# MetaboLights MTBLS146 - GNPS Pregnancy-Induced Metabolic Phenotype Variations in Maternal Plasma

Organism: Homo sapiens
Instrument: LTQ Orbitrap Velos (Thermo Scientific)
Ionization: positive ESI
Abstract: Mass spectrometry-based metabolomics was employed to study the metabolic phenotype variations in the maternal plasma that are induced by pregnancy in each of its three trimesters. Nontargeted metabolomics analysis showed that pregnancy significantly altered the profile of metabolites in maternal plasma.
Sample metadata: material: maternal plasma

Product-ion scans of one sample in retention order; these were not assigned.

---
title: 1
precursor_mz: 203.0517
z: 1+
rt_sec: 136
peak_mz: [100.1193,116.0284,133.1129,143.1006,158.1084,159.1972,160.1696,172.2025,175.1161,185.0310]
rel: [30,48,22,44,88,19,15,100,14,73]

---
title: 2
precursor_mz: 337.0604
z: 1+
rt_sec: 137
peak_mz: [175.0986,203.1110,204.0348,217.0968,221.0630,233.0966,247.0976,279.1437,291.0901,293.1492]
rel: [23,100,71,63,11,18,85,60,10,10]

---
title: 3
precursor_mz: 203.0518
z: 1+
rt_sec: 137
peak_mz: [128.0857,143.1223,157.1209,158.0762,160.1520,171.1266,172.1717,175.1445,185.1717,188.1677]
rel: [8,83,6,67,19,7,80,23,100,8]

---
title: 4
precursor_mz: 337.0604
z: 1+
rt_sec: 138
peak_mz: [175.0660,203.0911,204.0054,217.0801,221.0899,233.0775,247.1137,279.1050,291.1041,293.1233]
rel: [25,100,73,69,14,18,93,63,11,11]

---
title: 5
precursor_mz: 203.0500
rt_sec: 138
peak_mz: [115.1533,116.0947,143.1196,146.0972,158.0972,159.1145,160.1678,172.1246,185.1027,186.1386]
rel: [35,58,65,22,96,28,35,100,60,33]

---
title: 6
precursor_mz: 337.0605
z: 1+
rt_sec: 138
peak_mz: [175.0864,203.0930,204.0517,217.0971,221.1170,233.1143,247.1328,279.1738,291.1293,293.1989]
rel: [22,100,69,62,11,20,86,61,10,12]

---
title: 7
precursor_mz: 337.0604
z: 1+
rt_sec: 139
peak_mz: [175.1249,203.1133,204.0446,217.1174,221.1378,233.0836,247.1192,279.1484,291.1078,293.1771]
rel: [21,100,70,61,12,19,90,60,10,11]

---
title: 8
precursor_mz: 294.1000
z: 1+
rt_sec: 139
peak_mz: [132.0909,133.1034,160.0764,161.0677,247.1535,248.1084]
rel: [20,10,100,69,7,9]

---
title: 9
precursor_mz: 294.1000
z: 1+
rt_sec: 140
peak_mz: [132.0994,133.0952,160.0966,161.0668,247.1700,248.1586]
rel: [18,10,100,66,7,10]

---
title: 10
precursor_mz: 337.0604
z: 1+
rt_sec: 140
peak_mz: [175.0883,203.1065,204.0339,217.0888,221.1249,233.0948,247.1270,279.1620,291.1499,293.1768]
rel: [23,100,72,64,12,20,86,61,10,11]

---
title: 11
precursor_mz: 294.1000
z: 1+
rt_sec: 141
peak_mz: [132.1170,133.0895,160.0753,161.0700,247.1591,248.1246]
rel: [21,8,100,62,6,9]

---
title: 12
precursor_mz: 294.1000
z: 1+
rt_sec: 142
peak_mz: [132.1042,133.1026,160.1046,161.0705,247.1386,248.1541]
rel: [18,10,100,78,6,12]

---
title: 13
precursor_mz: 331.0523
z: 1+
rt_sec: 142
peak_mz: [225.0064,253.0406,269.0512,271.0419,273.0685,287.1136,313.3257]
rel: [12,2,22,5,5,100,2]

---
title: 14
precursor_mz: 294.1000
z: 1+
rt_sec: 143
peak_mz: [132.1253,133.1143,160.1050,161.0867,247.1675,248.1848]
rel: [20,10,100,69,6,10]

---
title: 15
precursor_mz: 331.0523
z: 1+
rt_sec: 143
peak_mz: [198.0423,207.1027,225.1127,243.2500,253.0545,269.1114,271.0689,273.0763,287.1128,313.2931]
rel: [2,3,15,2,3,19,3,3,100,6]

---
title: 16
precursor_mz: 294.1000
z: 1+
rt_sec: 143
peak_mz: [132.1089,133.1012,160.0853,161.0648,247.1826,248.1678]
rel: [17,9,100,79,6,12]

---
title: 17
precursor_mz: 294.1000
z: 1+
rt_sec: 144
peak_mz: [132.1083,133.1239,160.0750,161.0515,247.1820,248.1539]
rel: [18,10,100,73,7,11]

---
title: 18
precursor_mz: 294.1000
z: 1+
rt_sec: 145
peak_mz: [132.0929,133.0796,160.0845,161.0646,247.1369,248.1244]
rel: [15,10,100,66,6,10]

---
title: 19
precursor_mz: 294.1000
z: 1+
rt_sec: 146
peak_mz: [132.1077,133.1184,160.1021,161.0685,247.1378,248.1291]
rel: [18,9,100,76,6,11]

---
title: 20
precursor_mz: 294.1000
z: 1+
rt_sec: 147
peak_mz: [132.1041,133.0977,160.0639,161.0464,247.1315,248.1136]
rel: [18,10,100,78,5,11]

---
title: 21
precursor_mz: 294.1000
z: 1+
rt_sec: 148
peak_mz: [132.0661,133.0803,160.0770,161.0713,247.1151,248.1516]
rel: [18,10,100,81,7,13]

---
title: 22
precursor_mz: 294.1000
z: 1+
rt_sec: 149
peak_mz: [132.1133,133.1024,160.0912,161.0485,247.1315,248.1173]
rel: [17,10,100,80,6,11]

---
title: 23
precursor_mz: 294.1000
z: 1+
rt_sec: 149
peak_mz: [132.1075,133.1002,160.0837,161.0645,247.1719,248.1375]
rel: [19,10,100,84,6,11]

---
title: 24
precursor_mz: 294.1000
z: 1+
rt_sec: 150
peak_mz: [132.0874,133.0780,160.0460,161.0630,247.0898,248.0947]
rel: [19,11,100,79,6,12]

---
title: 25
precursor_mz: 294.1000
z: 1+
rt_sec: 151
peak_mz: [132.0744,133.0753,160.0400,161.0452,247.1963,248.1054]
rel: [18,10,100,83,6,11]

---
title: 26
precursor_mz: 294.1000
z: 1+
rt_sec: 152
peak_mz: [132.1122,133.1280,160.0856,161.0761,247.1583,248.1664]
rel: [16,9,100,64,7,8]

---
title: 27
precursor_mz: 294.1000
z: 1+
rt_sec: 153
peak_mz: [132.0696,133.0856,160.0736,161.0618,247.1284,248.1280]
rel: [18,9,100,72,7,11]

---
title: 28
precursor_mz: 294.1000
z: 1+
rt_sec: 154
peak_mz: [132.0828,133.0870,160.0921,161.0713,247.1100,248.1235]
rel: [16,9,100,68,7,10]

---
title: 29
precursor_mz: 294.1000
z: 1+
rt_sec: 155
peak_mz: [132.0986,133.0933,160.0916,161.0523,247.1498,248.1776]
rel: [19,11,100,77,6,13]

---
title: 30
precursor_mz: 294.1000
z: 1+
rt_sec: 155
peak_mz: [132.0948,133.1113,160.0713,161.0772,247.1577,248.1192]
rel: [17,11,100,81,6,11]
